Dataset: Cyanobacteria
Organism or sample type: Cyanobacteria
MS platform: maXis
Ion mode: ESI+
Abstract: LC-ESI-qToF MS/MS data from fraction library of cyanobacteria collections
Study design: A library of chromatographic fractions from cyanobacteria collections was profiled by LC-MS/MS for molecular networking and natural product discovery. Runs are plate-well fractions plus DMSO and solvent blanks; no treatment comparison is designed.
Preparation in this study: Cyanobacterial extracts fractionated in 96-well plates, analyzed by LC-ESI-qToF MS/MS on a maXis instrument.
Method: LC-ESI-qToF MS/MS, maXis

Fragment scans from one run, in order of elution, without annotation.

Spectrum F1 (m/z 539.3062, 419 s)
183.089:171 200.098:91 258.096:97 273.098:89 377.164:94 393.207:99 421.232:143 434.244:92 435.255:158 435.412:79 436.260:82 451.258:81 466.290:94 468.220:89 480.253:97 498.488:84 503.827:91 507.281:218 521.985:81 536.392:124 537.278:102 539.299:999

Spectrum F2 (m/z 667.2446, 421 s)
432.212:38 432.245:41 465.225:42 487.216:73 504.208:47 505.218:40 520.209:39 531.190:61 532.204:40 548.202:68 549.215:118 566.216:227 567.219:62 568.222:36 577.198:36 577.245:104 586.431:37 594.224:36 665.206:48 665.271:80 665.411:66 667.240:999

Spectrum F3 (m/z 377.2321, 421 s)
83.943:58 120.089:57 122.941:72 211.147:61 222.110:116 225.124:66 238.109:96 247.127:62 248.108:70 252.111:72 295.157:67 299.099:62 319.103:62 330.106:75 337.107:61 338.113:68 344.119:73 352.132:62 353.200:62 375.232:104 375.292:60 377.228:999

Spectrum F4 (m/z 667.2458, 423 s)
194.930:82 233.122:76 345.234:92 377.137:91 461.240:105 467.188:108 489.210:105 496.404:91 531.192:96 548.198:76 549.206:139 550.222:83 559.194:105 564.688:75 566.211:225 568.217:117 577.219:92 578.241:108 584.427:75 647.738:75 657.356:76 667.238:999

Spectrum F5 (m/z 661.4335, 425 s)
218.077:95 241.146:72 275.079:81 303.157:83 305.163:72 313.271:109 337.239:75 373.202:97 391.208:205 392.205:76 400.715:83 457.185:72 472.234:80 484.377:70 495.287:73 535.217:84 558.736:73 594.719:94 642.289:100 644.793:87 648.371:78 661.429:999

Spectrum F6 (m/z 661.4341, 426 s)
165.085:80 169.106:97 191.111:97 221.150:87 255.163:77 270.222:82 273.108:99 316.173:90 339.143:85 391.204:109 449.705:84 463.380:79 523.729:85 548.220:96 582.421:79 592.881:79 597.367:101 633.202:94 657.815:94 658.512:120 659.414:242 661.430:999

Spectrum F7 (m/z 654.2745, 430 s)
517.217:70 534.734:105 535.233:67 535.744:81 541.722:77 543.727:81 550.719:85 552.233:65 553.252:123 557.727:104 558.228:222 558.733:118 562.226:73 563.223:82 589.730:79 595.247:70 645.259:144 645.760:67 646.242:117 651.270:79 652.287:90 654.266:999

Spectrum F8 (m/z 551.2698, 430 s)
223.098:52 295.184:36 299.202:37 371.226:38 421.237:51 436.214:44 443.128:39 450.235:37 460.228:39 463.218:38 465.226:43 479.277:78 490.236:38 504.206:43 505.251:72 507.205:37 522.222:61 523.264:84 525.284:65 533.257:110 534.254:80 551.264:999

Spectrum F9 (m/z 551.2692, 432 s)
330.909:19 336.292:16 421.241:24 436.264:15 460.223:15 461.237:28 462.243:15 463.210:15 464.214:17 474.236:18 479.214:15 479.283:16 480.272:15 504.212:16 505.254:25 522.224:23 523.267:79 524.268:49 533.247:86 534.255:23 549.327:22 551.263:999

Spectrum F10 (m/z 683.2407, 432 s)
433.189:80 488.192:115 504.209:125 505.215:81 521.219:97 523.450:90 532.259:84 538.207:88 547.193:127 550.225:88 561.214:125 564.867:90 566.217:134 582.205:230 583.205:146 591.185:150 594.248:94 603.220:102 639.234:91 665.215:153 680.273:90 683.234:999

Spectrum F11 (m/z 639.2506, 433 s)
463.216:46 475.327:52 479.212:36 486.047:39 493.187:164 494.196:48 495.181:60 504.209:99 506.189:51 522.230:38 523.203:37 523.701:41 537.231:62 538.220:235 539.223:82 540.222:44 552.243:47 565.207:55 566.205:51 637.224:117 637.349:41 639.243:999

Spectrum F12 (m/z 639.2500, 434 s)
463.209:34 477.222:39 480.213:85 493.185:148 494.193:42 503.196:64 504.212:35 505.182:33 505.222:37 506.187:71 522.222:52 526.207:37 537.211:35 538.218:127 539.228:33 540.232:31 547.213:34 550.234:37 552.235:33 637.219:38 637.266:39 639.246:999

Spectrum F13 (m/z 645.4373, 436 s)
168.062:36 214.124:39 233.082:39 259.129:56 281.205:42 311.219:82 312.228:43 314.184:43 357.203:195 358.206:51 370.783:41 373.194:42 375.216:75 448.204:39 540.239:37 575.278:35 624.802:37 628.229:39 643.392:75 643.421:54 643.475:135 645.432:999

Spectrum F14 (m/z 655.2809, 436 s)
203.105:112 309.114:172 372.202:120 405.160:118 410.385:118 491.207:141 493.253:143 533.254:120 535.226:141 536.227:204 537.239:216 538.709:118 547.236:152 550.220:129 553.237:166 563.229:133 564.231:162 570.249:147 619.237:112 653.267:120 653.368:123 655.274:999

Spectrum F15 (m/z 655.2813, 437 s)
362.188:67 463.206:79 464.254:90 465.228:78 473.108:65 494.179:65 494.223:125 518.194:65 534.224:73 536.244:132 553.246:293 554.245:80 562.243:75 564.229:90 578.248:65 581.216:66 582.233:79 584.259:80 637.264:145 638.258:146 653.271:78 655.273:999

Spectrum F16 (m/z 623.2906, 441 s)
333.212:66 410.207:63 419.877:59 473.229:134 487.201:105 496.674:59 506.246:68 519.419:59 533.258:80 534.250:109 544.168:61 546.254:91 561.247:684 562.250:228 563.265:208 564.266:67 573.244:104 574.252:62 619.422:67 620.440:73 621.440:69 623.282:999

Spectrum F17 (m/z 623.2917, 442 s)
157.046:96 172.074:73 297.253:74 311.224:89 317.210:64 366.850:67 381.124:74 461.236:74 491.238:93 494.667:71 501.239:80 533.258:84 561.249:480 562.244:270 563.261:156 564.255:106 573.251:117 619.439:70 620.433:198 621.314:82 621.428:102 623.285:999

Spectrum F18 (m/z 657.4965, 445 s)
137.094:42 161.095:39 197.052:48 253.091:41 290.301:41 314.124:38 321.050:41 457.036:38 481.427:55 492.235:37 523.214:49 545.213:37 558.726:39 570.320:44 607.345:40 607.738:40 614.823:40 654.266:80 654.333:50 655.278:157 655.775:38 657.488:999

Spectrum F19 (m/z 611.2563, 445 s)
194.935:826 202.121:845 229.101:922 282.294:941 289.173:980 295.222:865 298.847:903 335.862:960 393.303:999 492.823:865 499.904:884 505.257:845 508.183:980 510.262:845 523.182:826 534.555:903 546.743:960 564.158:922 579.213:845 581.279:884 607.439:960 609.358:884

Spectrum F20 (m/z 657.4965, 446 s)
162.147:22 172.064:24 176.118:22 221.155:26 305.225:23 337.739:25 391.206:21 403.232:24 473.242:25 480.550:22 481.407:33 500.220:21 544.224:21 560.427:29 568.230:25 606.267:26 621.265:36 637.380:21 654.287:24 655.271:69 655.713:24 657.491:999

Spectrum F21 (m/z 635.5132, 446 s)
141.050:131 387.394:209 405.407:284 406.417:116 423.416:196 441.431:155 459.440:999 460.443:459 488.216:166 503.208:101 513.223:118 516.213:136 519.237:118 530.223:108 531.241:185 547.233:186 548.225:111 557.214:148 575.227:374 603.251:198 621.270:314 635.504:233

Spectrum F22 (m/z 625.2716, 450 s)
184.014:103 447.664:107 461.253:98 476.047:101 489.251:101 502.235:144 503.211:127 521.222:111 525.688:105 533.262:111 536.252:107 589.246:138 607.245:184 608.280:136 620.233:96 621.411:125 622.269:203 622.431:219 623.271:370 623.367:323 623.429:199 625.266:999

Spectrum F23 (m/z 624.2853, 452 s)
265.142:124 291.177:124 317.209:124 359.244:114 501.226:144 502.227:203 503.243:246 519.278:205 520.264:120 530.244:152 531.245:144 546.255:142 549.218:134 555.306:118 606.267:717 607.271:355 608.285:128 612.240:140 621.427:171 622.268:126 622.412:183 624.279:999

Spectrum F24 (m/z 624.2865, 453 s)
145.109:83 260.137:69 487.219:108 493.274:69 501.227:206 502.232:117 503.243:140 518.246:104 519.247:105 520.272:78 545.311:69 546.250:152 547.254:225 548.254:69 549.264:71 550.278:71 551.264:101 553.376:69 606.269:999 607.274:506 622.259:74 624.280:817

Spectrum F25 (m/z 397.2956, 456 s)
109.104:27 158.995:22 163.010:22 171.065:26 199.070:22 219.080:23 222.062:28 242.094:25 253.158:25 254.210:25 263.169:22 265.188:24 298.352:43 318.062:27 340.125:24 363.394:26 365.179:26 372.199:23 378.336:25 389.225:23 394.200:23 397.291:999

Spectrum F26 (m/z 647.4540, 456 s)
111.048:55 145.100:55 159.118:53 207.241:51 273.145:54 311.214:108 341.207:63 355.197:65 359.217:328 360.223:55 375.188:62 533.225:64 539.328:53 543.194:70 549.255:55 579.266:54 643.414:77 644.428:78 644.438:80 644.924:70 645.428:64 647.449:999

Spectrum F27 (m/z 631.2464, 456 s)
195.121:96 237.146:81 283.194:76 337.125:94 362.922:78 374.078:78 391.261:89 423.215:112 500.202:76 509.250:784 509.311:81 510.251:168 523.273:132 523.874:79 537.246:114 538.256:117 541.220:78 551.258:198 552.252:125 562.217:83 596.735:78 631.240:999

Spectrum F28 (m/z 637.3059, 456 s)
175.113:73 226.950:146 269.205:68 286.311:68 311.245:68 323.211:74 476.199:107 499.256:69 510.681:66 517.213:90 532.223:87 533.219:74 533.256:78 535.273:101 546.264:70 547.266:104 561.246:312 562.253:204 563.266:303 565.259:72 635.270:68 637.302:999

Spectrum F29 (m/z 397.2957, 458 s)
105.010:49 133.108:58 167.013:44 187.058:53 203.107:48 210.185:55 216.132:59 225.148:51 243.099:41 287.308:43 322.232:68 325.290:44 340.117:41 341.179:56 343.690:60 350.025:47 354.810:40 395.184:44 395.239:44 395.659:68 397.291:999

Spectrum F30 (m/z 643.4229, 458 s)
121.101:28 131.084:29 143.076:31 179.064:31 259.127:49 260.130:32 271.224:28 291.192:46 309.202:201 310.202:78 323.157:30 330.182:30 357.202:183 358.206:120 375.209:72 376.225:37 407.306:33 514.217:38 530.514:28 574.257:29 641.265:34 643.418:999

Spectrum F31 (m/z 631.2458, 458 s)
113.057:76 142.102:76 147.111:73 185.093:73 215.127:73 220.937:97 226.952:82 348.143:76 430.204:76 454.024:73 466.220:86 481.258:84 508.255:82 509.254:477 510.256:302 511.262:92 537.255:108 538.249:142 552.267:82 594.549:78 597.819:79 631.237:999

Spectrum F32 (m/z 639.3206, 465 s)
282.883:41 372.875:40 395.358:41 459.210:43 462.673:41 465.228:77 474.876:41 551.257:44 562.288:84 564.278:46 565.274:49 566.286:179 567.284:107 579.287:52 580.299:73 592.242:39 593.302:76 594.305:50 595.330:163 596.331:97 637.257:48 639.317:999

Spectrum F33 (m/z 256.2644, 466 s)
102.090:58 143.896:60 163.150:56 185.006:52 197.030:42 200.199:96 223.104:52 224.996:50 231.103:44 237.184:42 256.262:999

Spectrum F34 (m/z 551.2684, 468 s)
252.120:33 407.192:32 407.235:32 421.203:38 436.225:31 447.244:41 449.189:36 460.219:51 461.232:41 462.234:40 463.211:46 464.259:31 466.250:34 477.235:31 479.238:35 495.274:48 505.258:41 510.505:34 533.254:118 534.255:56 536.237:58 551.262:999

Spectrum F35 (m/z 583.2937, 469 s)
134.088:81 172.166:67 224.098:72 242.925:69 359.029:70 373.905:69 404.804:77 417.768:78 421.240:72 423.214:139 442.425:81 496.244:145 507.067:70 507.280:106 553.220:78 555.259:141 555.294:111 556.263:80 563.242:69 581.264:72 581.314:180 583.287:999

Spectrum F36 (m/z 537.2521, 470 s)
246.843:31 293.058:50 294.085:29 352.741:36 408.228:35 409.234:36 422.205:34 435.180:66 435.208:56 437.234:47 449.203:52 450.197:40 452.245:33 460.151:31 495.549:33 507.515:37 509.254:144 510.247:83 511.259:40 534.220:31 535.227:43 537.247:999

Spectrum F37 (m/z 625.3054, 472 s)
105.064:29 211.101:35 278.190:29 465.229:48 465.353:29 479.244:67 480.245:43 493.261:99 533.254:33 537.158:31 547.240:32 551.259:64 552.271:278 553.269:64 554.282:45 565.281:117 566.275:97 567.286:40 593.260:46 623.277:57 623.373:33 625.300:999

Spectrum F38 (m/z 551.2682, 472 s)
151.120:104 173.138:125 232.120:104 315.162:117 329.178:113 345.216:125 355.017:111 431.241:115 433.187:166 435.181:132 436.231:149 505.265:119 507.257:172 522.261:117 524.267:162 525.269:147 528.014:106 533.248:151 548.327:108 548.415:138 549.249:157 551.262:999

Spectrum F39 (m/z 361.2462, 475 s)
104.966:48 122.981:32 195.029:35 211.112:39 267.188:30 269.244:31 274.983:40 286.310:41 294.948:30 297.737:40 300.698:38 302.876:31 314.100:33 319.102:37 321.139:33 324.694:41 327.789:30 334.194:38 338.882:40 342.176:32 347.204:30 361.244:999

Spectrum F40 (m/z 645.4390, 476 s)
123.080:20 189.160:19 259.124:26 260.127:20 263.193:21 264.197:31 268.138:21 287.123:21 309.203:86 313.271:30 355.178:19 357.255:19 359.215:102 377.218:35 428.431:21 467.407:22 473.818:25 627.366:24 642.253:22 643.257:21 643.415:35 645.433:999

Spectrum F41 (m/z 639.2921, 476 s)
465.228:204 487.208:187 489.217:135 501.227:288 502.230:189 503.250:209 505.223:155 518.247:235 519.259:191 521.254:122 530.237:122 530.265:131 537.271:231 546.238:453 547.248:346 548.248:167 557.218:131 561.264:131 575.226:282 576.223:127 620.286:999 621.286:491

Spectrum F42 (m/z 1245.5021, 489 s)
536.241:46 537.244:23 623.249:999 624.251:379 625.253:109 1245.497:30

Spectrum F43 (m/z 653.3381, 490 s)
465.227:62 466.233:62 478.233:51 522.289:59 535.308:71 538.262:68 549.283:47 563.311:51 565.282:52 566.286:185 567.287:106 578.272:47 579.292:72 581.312:135 582.307:52 600.168:43 607.323:97 608.312:47 609.340:235 610.336:102 614.271:44 653.330:999

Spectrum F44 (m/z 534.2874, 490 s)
135.079:109 171.138:107 239.242:125 246.099:116 250.864:103 301.150:127 325.154:98 401.165:120 433.244:138 447.216:155 447.333:101 448.253:107 461.277:98 478.026:94 480.889:125 486.223:103 489.247:96 495.314:153 501.222:98 505.285:109 506.287:184 534.286:999

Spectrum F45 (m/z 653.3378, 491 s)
435.249:35 465.229:77 466.227:39 508.279:41 522.296:51 523.303:49 551.264:34 565.285:28 566.285:122 567.289:83 579.294:50 581.307:120 582.315:34 608.330:60 609.342:115 610.338:89 611.342:33 640.253:28 650.338:33 651.245:37 651.289:28 653.333:999

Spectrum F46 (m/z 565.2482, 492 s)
336.662:71 405.205:66 448.226:120 461.117:77 475.254:86 476.261:105 478.238:87 487.204:72 492.259:68 493.255:153 494.267:79 519.231:94 521.247:77 522.209:67 522.256:150 537.242:240 538.250:154 542.189:74 549.534:85 562.333:67 563.223:70 565.241:999

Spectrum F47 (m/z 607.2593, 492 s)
421.234:94 452.855:85 475.211:166 476.219:137 485.231:148 486.204:76 487.210:112 502.240:182 503.241:102 504.251:90 521.231:157 522.846:78 523.249:78 531.233:184 534.233:88 547.233:343 548.235:402 549.243:146 550.256:173 604.373:149 605.230:110 607.254:999

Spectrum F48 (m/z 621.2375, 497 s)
267.097:124 277.172:120 445.216:122 459.202:149 461.198:140 466.242:175 473.236:166 474.237:397 476.208:146 491.203:309 499.238:122 501.213:138 502.238:298 523.220:160 534.221:300 535.223:242 536.245:264 538.253:189 605.232:160 619.216:548 619.381:240 621.233:999

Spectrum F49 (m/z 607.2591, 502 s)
421.232:218 459.210:226 476.219:351 477.225:218 485.226:218 486.200:340 487.958:215 503.244:261 515.248:619 516.243:490 521.257:483 522.245:326 531.238:269 532.243:308 533.243:215 550.259:512 551.231:233 559.228:512 560.242:405 591.253:494 592.264:229 607.250:999

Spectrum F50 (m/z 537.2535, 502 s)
158.973:13 251.069:15 254.145:14 309.281:17 313.271:17 358.136:15 415.172:14 419.224:16 420.222:17 449.196:18 463.207:14 464.219:15 477.234:21 478.235:36 479.236:14 490.833:13 493.261:24 501.237:16 502.229:17 520.240:13 535.329:15 537.249:999

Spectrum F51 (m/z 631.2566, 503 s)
94.038:92 158.960:160 252.016:109 265.136:90 271.066:100 277.126:92 288.917:101 313.282:94 488.209:88 509.193:88 516.549:109 516.761:100 527.205:98 537.226:189 538.223:256 539.239:119 544.280:96 551.258:107 581.195:148 582.214:142 612.832:92 631.252:999

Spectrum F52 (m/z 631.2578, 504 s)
162.056:51 189.136:70 204.107:51 226.949:56 299.206:55 398.253:53 482.208:61 498.277:64 537.224:154 537.274:66 538.226:107 545.222:58 555.237:160 577.240:56 581.220:105 600.270:56 610.278:69 613.247:62 623.273:58 623.321:57 628.385:100 631.253:999

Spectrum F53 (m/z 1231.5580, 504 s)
265.960:41 322.664:45 393.156:41 437.196:43 495.212:43 515.247:41 563.063:50 591.238:41 591.273:46 601.153:41 605.266:70 608.220:51 609.268:762 610.274:339 611.273:105 614.351:41 623.288:999 624.286:402 625.292:212 627.350:49 645.486:48 714.240:42

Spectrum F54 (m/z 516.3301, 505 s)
167.011:74 231.072:70 245.120:70 268.067:85 309.280:74 310.274:70 327.213:69 396.178:70 403.160:79 436.352:90 470.368:75 472.339:111 480.806:92 480.845:98 482.203:87 496.298:77 506.293:77 506.332:77 513.261:88 513.816:75 514.347:84 516.326:999

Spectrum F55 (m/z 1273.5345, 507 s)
536.238:36 637.265:999 638.269:394 639.272:106 1273.522:20

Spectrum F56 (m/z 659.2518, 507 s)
135.127:88 182.046:93 330.215:96 447.244:156 469.241:150 476.257:91 491.245:103 497.231:234 504.069:89 510.205:113 513.188:125 519.237:999 520.244:545 537.251:113 541.222:399 542.228:320 543.226:110 569.208:270 586.226:107 652.417:93 657.207:96 659.252:545

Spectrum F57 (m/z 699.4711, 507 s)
140.959:61 226.955:55 313.180:49 313.269:102 371.159:54 441.179:56 443.225:293 475.332:54 497.302:213 498.312:53 498.415:49 505.272:51 558.214:65 584.225:51 584.293:53 597.137:50 624.435:54 647.313:56 697.416:54 697.459:55 697.632:50 699.462:999

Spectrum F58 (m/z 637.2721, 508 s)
446.245:12 477.228:54 478.233:28 479.237:14 491.208:226 492.211:70 493.213:18 493.251:22 501.226:33 502.234:28 503.231:18 519.238:33 520.242:13 521.221:13 524.238:12 536.242:218 537.245:81 538.248:30 563.228:52 564.233:24 565.279:14 637.268:999

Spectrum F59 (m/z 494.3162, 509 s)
157.064:121 204.119:152 218.921:121 246.090:155 319.082:128 351.203:128 352.196:179 357.147:170 390.699:125 417.048:149 420.355:131 432.102:134 437.305:164 450.280:152 451.129:140 467.894:185 481.850:134 491.309:149 491.523:131 492.378:125 492.550:134 494.314:999

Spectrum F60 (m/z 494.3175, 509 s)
171.019:135 226.948:176 240.271:157 254.137:111 270.140:135 319.715:116 336.665:119 339.171:119 345.353:122 405.694:162 418.012:127 418.199:122 442.170:176 446.655:170 450.199:114 457.828:127 458.326:138 460.301:125 471.236:116 492.535:114 492.726:135 494.311:999

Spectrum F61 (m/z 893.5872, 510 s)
133.101:71 169.057:63 188.160:66 219.207:65 266.148:66 319.185:69 320.926:66 376.291:63 386.184:63 398.284:66 424.080:85 542.249:82 566.254:66 618.951:72 637.272:65 808.599:75 834.898:65 843.002:75 872.400:75 889.381:66 890.535:102 893.577:999

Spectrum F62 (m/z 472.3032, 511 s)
121.935:71 173.097:72 247.021:90 286.089:69 299.309:65 319.106:117 333.114:76 334.951:74 339.226:71 359.237:74 370.780:65 382.244:69 388.860:94 434.354:62 446.276:69 469.396:65 469.557:62 469.785:94 470.285:85 470.315:95 472.297:999

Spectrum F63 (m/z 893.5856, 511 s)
149.128:55 158.958:56 173.133:60 185.096:66 186.159:62 226.952:76 275.046:66 309.289:62 313.218:56 349.031:66 354.653:60 366.142:57 400.133:62 519.211:58 637.280:61 733.240:67 774.796:60 777.463:64 852.441:56 863.266:62 891.558:61 893.578:999
